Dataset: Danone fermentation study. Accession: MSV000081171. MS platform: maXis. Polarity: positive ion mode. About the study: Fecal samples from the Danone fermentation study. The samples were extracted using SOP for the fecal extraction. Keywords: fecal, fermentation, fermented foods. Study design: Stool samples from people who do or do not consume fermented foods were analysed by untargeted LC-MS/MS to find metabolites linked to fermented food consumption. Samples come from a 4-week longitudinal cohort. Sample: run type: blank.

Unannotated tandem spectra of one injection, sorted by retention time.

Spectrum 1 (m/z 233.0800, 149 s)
strong (>30%): 233.078
medium (5-30%): 105.032 107.035 129.070 179.000 195.968 197.012 209.062 211.762 211.940 214.968
weak (<5%): 211.980 215.015 219.014

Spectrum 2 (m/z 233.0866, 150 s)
strong (>30%): 105.037 197.011 209.067
medium (5-30%): 96.049 116.994 142.010 156.019 179.008 180.989 188.917 190.954 198.012 207.018 215.028 216.025 221.083 222.946

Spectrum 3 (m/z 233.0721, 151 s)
strong (>30%): 77.038 105.033 163.069 176.936 209.067 210.952 215.022 220.013 220.088
medium (5-30%): 168.995

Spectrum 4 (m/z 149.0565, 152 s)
strong (>30%): 149.059
medium (5-30%): 105.034
weak (<5%): 97.009 104.010 116.988 134.102 135.103 139.984 144.083

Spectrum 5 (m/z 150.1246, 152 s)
strong (>30%): 150.126
medium (5-30%): 105.032
weak (<5%): 106.035 135.109

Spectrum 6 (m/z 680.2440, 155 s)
strong (>30%): 337.105 365.134
medium (5-30%): 282.899 320.051 338.107 365.072 366.133 443.958 638.370
weak (<5%): 181.035 215.020 323.884 337.052 339.111 346.894 354.074 360.130 366.038 399.468 408.845 418.938 483.922 504.912 524.570 551.815 585.439 638.552 653.943

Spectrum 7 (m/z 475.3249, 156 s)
strong (>30%): 475.322
medium (5-30%): 149.055 215.025 238.966 280.936 286.854 291.005 316.806 344.421 347.045 348.108 356.849 362.181 368.803 375.059 382.969 392.948 397.330 405.977 413.976 416.056 427.819 444.773 448.016 454.403 456.367 457.314

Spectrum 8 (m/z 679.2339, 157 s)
strong (>30%): 337.103 365.132 366.141
medium (5-30%): 338.105 363.684 385.200 486.425 568.845 587.123
weak (<5%): 233.029 247.083 276.864 340.127 349.963 365.038 365.077 398.966 401.056 443.065 453.993 471.007 526.091 528.696 545.029 586.444 607.932 649.805 676.086

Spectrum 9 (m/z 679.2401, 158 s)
strong (>30%): 337.103 365.137
medium (5-30%): 338.107 366.143 367.130
weak (<5%): 215.036 293.153 335.167 338.068 339.120 342.292 366.063 384.840 400.787 435.791 492.714 500.945 550.007 556.937 563.906 578.999 586.116 588.893 592.355 600.941 638.685 641.596 676.904

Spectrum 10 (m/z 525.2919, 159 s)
strong (>30%): 525.289
medium (5-30%): 178.938 197.023 198.120 247.086 255.085 295.886 314.910 336.053 337.096 348.820 350.992 365.121 390.833 399.000 399.113 450.896 455.334 465.244 475.533 477.200 482.945 484.103 487.291 492.299 495.062 506.329
weak (<5%): 300.843

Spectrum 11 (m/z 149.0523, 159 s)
strong (>30%): 105.033
medium (5-30%): 135.106

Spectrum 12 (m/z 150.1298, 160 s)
strong (>30%): 150.126
medium (5-30%): 105.034 129.051 135.102 136.107
weak (<5%): 88.014 99.000 106.032 123.078 148.110

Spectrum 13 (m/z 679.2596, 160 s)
strong (>30%): 337.106 365.134
medium (5-30%): 338.101 366.135 367.136 620.905 630.074
weak (<5%): 227.851 239.000 324.945 334.378 346.971 355.104 360.844 365.068 366.093 366.888 367.104 392.091 404.966 425.981 451.044 461.839 486.516 514.884 560.874 567.924 612.814

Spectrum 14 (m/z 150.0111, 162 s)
strong (>30%): 105.035 132.007
medium (5-30%): 95.049 106.036 122.018 127.011 128.016 135.103

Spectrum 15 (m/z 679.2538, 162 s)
strong (>30%): 337.105 365.136 366.139
medium (5-30%): 254.903 279.825 338.108 385.806 511.488 515.015 594.993
weak (<5%): 254.155 287.081 338.020 359.837 366.060 388.943 389.094 462.500 484.432 493.068 496.786 546.851 577.724 584.707 597.972 602.403 617.015 632.020

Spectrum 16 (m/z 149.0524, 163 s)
strong (>30%): 105.033
medium (5-30%): 95.051 97.005 106.038 130.007 147.068

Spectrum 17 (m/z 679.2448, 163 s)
strong (>30%): 337.103 365.137 366.142
medium (5-30%): 163.070 244.907 338.114 343.935 362.863 365.030 367.145 467.026 587.933
weak (<5%): 215.877 229.073 234.985 243.092 286.899 328.119 339.127 365.073 368.660 369.183 410.474 453.928 521.887 570.043 601.590 651.544

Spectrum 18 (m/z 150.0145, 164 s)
strong (>30%): 105.038 106.035 122.021 134.100 135.103
medium (5-30%): 90.906

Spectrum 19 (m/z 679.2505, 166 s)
strong (>30%): 337.103 365.135
medium (5-30%): 338.105 366.134 529.012 576.952
weak (<5%): 201.043 290.890 337.173 339.120 341.234 350.040 358.983 396.891 434.820 435.358 442.949 447.010 451.037 499.910 529.930 540.918 544.669 578.021 588.964 610.807 632.009 677.305

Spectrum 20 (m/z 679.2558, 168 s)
strong (>30%): 337.107 365.136
medium (5-30%): 338.106 366.139 367.136 586.022
weak (<5%): 208.862 276.984 287.832 300.921 324.855 330.922 365.058 366.016 381.049 414.836 428.846 433.001 493.123 515.503 571.721 574.137 577.677 607.016 637.354

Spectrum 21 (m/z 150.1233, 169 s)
strong (>30%): 105.034 135.104
medium (5-30%): 99.004 122.021 126.044 136.108

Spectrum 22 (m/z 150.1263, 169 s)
strong (>30%): 150.127
medium (5-30%): 105.032 135.102

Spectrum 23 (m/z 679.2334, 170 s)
strong (>30%): 337.104 365.137
medium (5-30%): 366.142
weak (<5%): 164.932 192.927 214.869 247.917 271.094 289.091 303.895 333.062 333.850 337.143 339.120 361.728 367.146 396.079 414.001 451.047 500.983 558.969 565.814 568.776 588.952 615.883 624.162 627.960 668.329

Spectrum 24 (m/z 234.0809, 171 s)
strong (>30%): 234.082
medium (5-30%): 136.006 147.982 157.032 159.068 170.079 191.074 209.060 210.978 211.093 216.021 228.960 229.055

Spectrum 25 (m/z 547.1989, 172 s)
strong (>30%): 337.107 338.109
medium (5-30%): 80.944 133.969 139.983 164.877 166.059 214.843 233.072 339.117 342.017 379.143 407.056 412.414 415.155 436.859 444.034 480.589 494.489 521.188 524.503 524.867 528.476 530.098 537.003 537.472
weak (<5%): 234.076 464.885

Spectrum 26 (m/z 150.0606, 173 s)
strong (>30%): 105.031 135.106 150.063
medium (5-30%): 80.995 122.095 131.993

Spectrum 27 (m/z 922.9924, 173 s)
strong (>30%): 321.926 565.965 677.982 789.987
medium (5-30%): 212.063 228.912 229.923 245.940 247.908 288.014 324.917 339.941 341.936 401.942 431.939 433.941 451.953 453.954 454.923 460.987 543.962 563.975 678.977 688.829 696.747 790.949 790.992 921.037

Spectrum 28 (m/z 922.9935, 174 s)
strong (>30%): 677.975 789.988
medium (5-30%): 188.961 218.768 229.920 245.939 247.930 250.916 317.935 321.930 337.943 339.944 341.919 378.995 411.945 431.951 433.956 449.965 453.982 454.932 545.958 565.960 655.975 657.956 789.867 791.009 920.413 921.129

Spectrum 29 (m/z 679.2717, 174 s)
strong (>30%): 365.137
medium (5-30%): 337.108 338.111 339.105 366.138
weak (<5%): 144.984 177.192 326.212 337.051 366.087 372.981 391.970 404.956 409.053 422.860 447.548 519.095 538.786 542.986 581.012 638.351

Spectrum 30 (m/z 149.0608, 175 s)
strong (>30%): 149.059
medium (5-30%): 105.034
weak (<5%): 90.944 102.014 105.962 113.096 131.085 135.100 142.032

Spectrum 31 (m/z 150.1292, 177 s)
strong (>30%): 150.128
medium (5-30%): 105.034 134.096 135.106
weak (<5%): 96.053 104.011 106.039 132.008 134.873 136.105

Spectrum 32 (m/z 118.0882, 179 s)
strong (>30%): 118.086
weak (<5%): 110.977

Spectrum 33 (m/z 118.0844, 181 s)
strong (>30%): 118.085
weak (<5%): 94.947

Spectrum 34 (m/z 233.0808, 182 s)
strong (>30%): 233.078
medium (5-30%): 105.034 168.002 169.010 209.067
weak (<5%): 95.083 133.973 150.061 153.089 160.988 166.937 197.012 215.030 218.077 220.095 227.965

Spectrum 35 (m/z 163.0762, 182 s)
strong (>30%): 163.073
medium (5-30%): 76.914 101.097 105.032 128.954 137.050

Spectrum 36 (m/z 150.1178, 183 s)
strong (>30%): 105.035 135.104
medium (5-30%): 106.036 122.134 126.902 127.137 128.021 132.005 144.982

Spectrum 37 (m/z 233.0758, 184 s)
strong (>30%): 233.076
medium (5-30%): 105.032 163.070 201.007 208.062 209.064 218.069
weak (<5%): 197.012 217.899 230.901

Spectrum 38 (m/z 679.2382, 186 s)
strong (>30%): 337.102 365.134
medium (5-30%): 338.105 366.131
weak (<5%): 243.095 251.018 280.986 337.007 339.089 339.113 365.087 367.134 385.098 388.916 413.045 434.054 452.979 459.064 460.078 460.930 488.929 498.906 536.786 582.710 584.925 604.567 615.073 651.592

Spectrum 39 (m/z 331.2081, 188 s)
strong (>30%): 149.060 331.208
medium (5-30%): 125.058 150.063 229.070 293.222 320.047 329.197
weak (<5%): 77.039 163.064 183.030 246.989 250.012 258.900 263.975 271.018 285.060 299.026 304.931 308.925 328.914

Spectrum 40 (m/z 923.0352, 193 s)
strong (>30%): 247.931 321.934 677.973 789.983
medium (5-30%): 167.928 175.986 229.919 250.914 299.924 301.928 319.929 322.940 337.086 341.936 361.907 391.821 431.952 451.948 452.935 453.951 545.957 546.142 563.951 565.965 657.979 679.975 790.996 921.220

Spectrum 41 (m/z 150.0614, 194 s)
strong (>30%): 105.035 150.059
medium (5-30%): 77.039 105.067 106.036 123.080 126.992 132.000 135.106 143.088

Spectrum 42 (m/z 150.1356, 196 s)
strong (>30%): 105.034 135.104
medium (5-30%): 96.043 127.008 136.050

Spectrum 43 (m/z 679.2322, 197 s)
strong (>30%): 337.102 365.133
medium (5-30%): 338.110 366.137 367.138
weak (<5%): 197.023 243.097 251.170 270.973 309.005 310.001 353.136 374.775 383.129 400.080 409.901 450.749 452.745 479.796 483.091 488.948 512.785 514.009 524.993 530.892 603.000 652.938 677.017

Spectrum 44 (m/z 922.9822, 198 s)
strong (>30%): 247.933 677.972 789.989
medium (5-30%): 228.915 235.135 241.942 245.935 265.949 299.927 317.940 321.922 337.106 342.919 431.961 453.947 455.887 543.973 545.951 565.963 582.106 657.962 678.987 732.972 789.715 789.860 790.987 808.002 821.094

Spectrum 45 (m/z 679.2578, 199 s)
strong (>30%): 337.105 365.135
medium (5-30%): 338.111 366.137
weak (<5%): 243.093 244.914 335.977 365.041 367.170 371.074 407.049 443.107 459.805 461.869 474.085 493.564 516.007 531.115 532.873 568.791 573.624 604.866 617.058 638.054

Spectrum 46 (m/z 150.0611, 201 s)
strong (>30%): 105.035 135.104 150.061
medium (5-30%): 77.040 95.048 106.037 134.093 138.055

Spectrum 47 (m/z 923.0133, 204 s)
strong (>30%): 677.979 789.993 923.009
medium (5-30%): 245.936 247.931 264.930 319.931 324.926 340.922 431.948 433.945 453.947 545.960 563.967 565.956 575.991 675.992 682.965 790.991 805.713
weak (<5%): 175.988 268.921 416.947 655.995 657.963 693.667 789.902 905.057

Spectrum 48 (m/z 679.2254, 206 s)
strong (>30%): 337.104 365.134
medium (5-30%): 338.103 366.140
weak (<5%): 80.947 149.037 150.059 241.019 253.964 261.102 309.085 318.894 339.117 357.007 367.120 367.147 374.811 376.772 426.790 450.510 491.076 497.971 503.669 523.374 532.920 581.098 606.031 611.848

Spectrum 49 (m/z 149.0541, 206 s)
strong (>30%): 105.033
medium (5-30%): 77.039 98.977 134.092 135.104 136.048

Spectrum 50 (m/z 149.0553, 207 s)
strong (>30%): 149.059
medium (5-30%): 105.034 135.102
weak (<5%): 80.989 124.942 133.092

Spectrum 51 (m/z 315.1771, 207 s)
strong (>30%): 149.059
medium (5-30%): 105.035 150.064
weak (<5%): 151.065 315.178
